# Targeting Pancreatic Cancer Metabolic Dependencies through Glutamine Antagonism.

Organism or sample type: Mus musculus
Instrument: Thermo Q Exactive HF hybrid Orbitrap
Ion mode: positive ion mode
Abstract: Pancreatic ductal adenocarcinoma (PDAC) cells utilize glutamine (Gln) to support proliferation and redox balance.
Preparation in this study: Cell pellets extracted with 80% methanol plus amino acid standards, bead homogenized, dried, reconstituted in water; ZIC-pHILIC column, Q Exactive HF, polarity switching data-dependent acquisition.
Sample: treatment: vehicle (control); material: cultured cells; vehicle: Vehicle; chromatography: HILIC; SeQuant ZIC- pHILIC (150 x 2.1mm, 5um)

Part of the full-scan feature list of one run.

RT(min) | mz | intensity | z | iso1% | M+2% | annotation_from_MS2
6.97 | 138.0427 | 2.3e6 | 1 | 5 | - |
6.97 | 295.0653 | 3.3e5 | 1 | 14 | - |
6.99 | 175.0015 | 3.2e5 | - | - | - |
6.99 | 119.0353 | 3.0e5 | - | - | - |
6.99 | 121.9850 | 2.4e5 | - | - | - |
7.01 | 159.0275 | 4.4e6 | 1 | 3 | - |
7.01 | 110.0350 | 3.3e5 | - | - | - |
7.14 | 137.0752 | 2.8e5 | - | - | - |
7.14 | 137.0177 | 2.5e5 | - | - | - |
7.16 | 171.1125 | 2.4e6 | - | - | - | C8H15N2O2+
7.16 | 112.0507 | 3.3e5 | - | - | - |
7.20 | 188.1279 | 5.3e5 | 1 | 8 | - |
7.28 | 139.0978 | 2.2e6 | 1 | 4 | - |
7.33 | 250.0504 | 4.9e5 | - | - | - |
7.33 | 213.0950 | 3.0e5 | - | - | - |
7.35 | 234.0766 | 3.3e6 | 1 | 5 | 1 |
7.35 | 445.1631 | 3.8e5 | 1 | 15 | 8 |
7.37 | 87.1003 | 3.9e5 | - | - | - |
7.39 | 132.1019 | 2.0e7 | 1 | 7 | - |
7.41 | 138.1156 | 4.6e5 | - | - | - |
7.54 | 204.1228 | 1.3e6 | 1 | 7 | - |
7.54 | 502.1558 | 3.6e5 | 1 | 24 | - |
7.54 | 359.1022 | 3.2e5 | 1 | 13 | - |
7.54 | 137.0163 | 3.1e5 | - | - | - |
7.54 | 137.0742 | 2.9e5 | - | - | - |
7.57 | 291.0693 | 4.6e6 | 1 | 7 | 1 |
7.57 | 307.0430 | 9.8e5 | - | - | - |
7.63 | 137.0171 | 5.9e5 | - | - | - |
7.65 | 162.0759 | 1.6e6 | - | - | - |
7.70 | 137.0457 | 1.7e8 | 1 | 6 | - |
7.70 | 130.0498 | 8.5e6 | 1 | 4 | - |
7.70 | 138.0427 | 2.6e6 | 1 | 4 | - |
7.72 | 269.0874 | 1.8e7 | 1 | 8 | 1 |
7.72 | 559.1490 | 1.9e6 | 1 | 19 | - | C20H24N8NaO10+
7.72 | 84.0449 | 1.5e6 | 1 | 4 | - |
7.72 | 537.1669 | 1.4e6 | 1 | 18 | 4 | C20H25N8O10+
7.72 | 110.0351 | 6.1e5 | - | - | - |
7.72 | 119.0353 | 3.8e5 | - | - | - |
7.72 | 121.9852 | 2.7e5 | - | - | - |
7.76 | 121.9868 | 3.1e5 | - | - | - |
7.78 | 137.0159 | 4.6e5 | - | - | - |
7.81 | 138.1155 | 3.9e5 | - | - | - |
7.81 | 745.4178 | 3.3e5 | - | - | - |
7.81 | 91.1073 | 2.9e5 | - | - | - |
7.83 | 139.1188 | 1.9e7 | - | - | - |
7.83 | 92.1107 | 1.1e7 | - | - | - |
7.83 | 86.0969 | 1.1e7 | 1 | 5 | - |
7.85 | 118.0864 | 2.7e6 | 1 | 3 | - |
7.85 | 133.1052 | 9.6e5 | 1 | 7 | - |
8.01 | 417.2442 | 6.6e5 | 1 | 17 | - |
8.06 | 213.0980 | 5.1e6 | - | - | - |
8.08 | 133.0317 | 5.1e6 | 1 | 3 | 3 |
8.11 | 156.0720 | 2.6e7 | 1 | 0 | 4 |
8.11 | 150.0582 | 1.3e7 | 1 | 4 | 4 |
8.11 | 104.0532 | 1.4e6 | 1 | 2 | 3 |
8.11 | 155.0687 | 1.0e6 | - | - | - |
8.11 | 91.0402 | 2.4e5 | - | - | - |
8.11 | 88.0762 | 2.3e5 | - | - | - |
8.14 | 188.0704 | 2.8e6 | 1 | 8 | - |
8.14 | 109.0636 | 2.7e6 | - | - | - |
8.14 | 205.0970 | 1.5e6 | 1 | 7 | - | C11H13N2O2+
8.14 | 107.0657 | 3.5e5 | - | - | - |
8.14 | 140.0442 | 2.9e5 | - | - | - |
8.29 | 139.0501 | 2.1e6 | - | - | - |
8.37 | 186.0760 | 3.1e5 | 1 | 8 | - |
8.40 | 204.0865 | 6.6e5 | 1 | 7 | - |
8.42 | 138.0548 | 3.7e5 | - | - | - |
8.42 | 244.0790 | 2.8e5 | - | - | - |
8.46 | 112.0508 | 1.5e7 | 1 | 4 | - |
8.46 | 244.0924 | 4.4e6 | 1 | 8 | - |
8.46 | 487.1771 | 2.7e6 | 1 | 13 | 2 |
8.48 | 266.0742 | 1.9e6 | 1 | 6 | - |
8.48 | 455.1791 | 8.9e5 | 1 | 15 | 2 |
8.51 | 477.1609 | 5.0e5 | 1 | 16 | - |
8.55 | 213.0979 | 5.3e6 | - | - | - |
8.55 | 137.0456 | 4.0e6 | - | - | - |
8.55 | 132.1018 | 1.2e6 | - | - | - |
8.55 | 139.1189 | 1.1e6 | - | - | - |
8.55 | 150.0582 | 1.0e6 | - | - | - |
8.55 | 123.0553 | 5.4e5 | - | - | - |
8.55 | 92.1107 | 5.0e5 | - | - | - |
8.66 | 187.1075 | 1.4e6 | 1 | 6 | - |
8.66 | 235.0799 | 3.7e5 | - | - | - |
8.68 | 137.0457 | 2.4e6 | - | - | - |
8.68 | 156.0720 | 7.7e5 | - | - | - |
8.68 | 123.0553 | 6.8e5 | - | - | - |
8.68 | 104.0709 | 6.6e5 | 1 | 3 | - |
8.68 | 132.1018 | 5.1e5 | - | - | - |
8.68 | 114.0915 | 4.3e5 | - | - | - |
8.68 | 112.0871 | 3.9e5 | - | - | - |
8.68 | 139.1189 | 3.7e5 | - | - | - |
8.72 | 174.0384 | 2.0e6 | 1 | 3 | - |
8.75 | 153.0599 | 4.5e5 | 1 | 4 | - |
8.77 | 423.1811 | 2.3e5 | - | - | - |
8.88 | 217.1178 | 3.4e5 | 1 | 12 | - |
8.90 | 166.0722 | 1.6e6 | 1 | 3 | - |
8.92 | 213.0979 | 5.4e6 | - | - | - |
8.96 | 72.0814 | 7.7e6 | 1 | 4 | - |
8.98 | 118.0864 | 1.6e7 | 1 | 5 | - |
8.98 | 77.0918 | 6.3e6 | - | - | - |
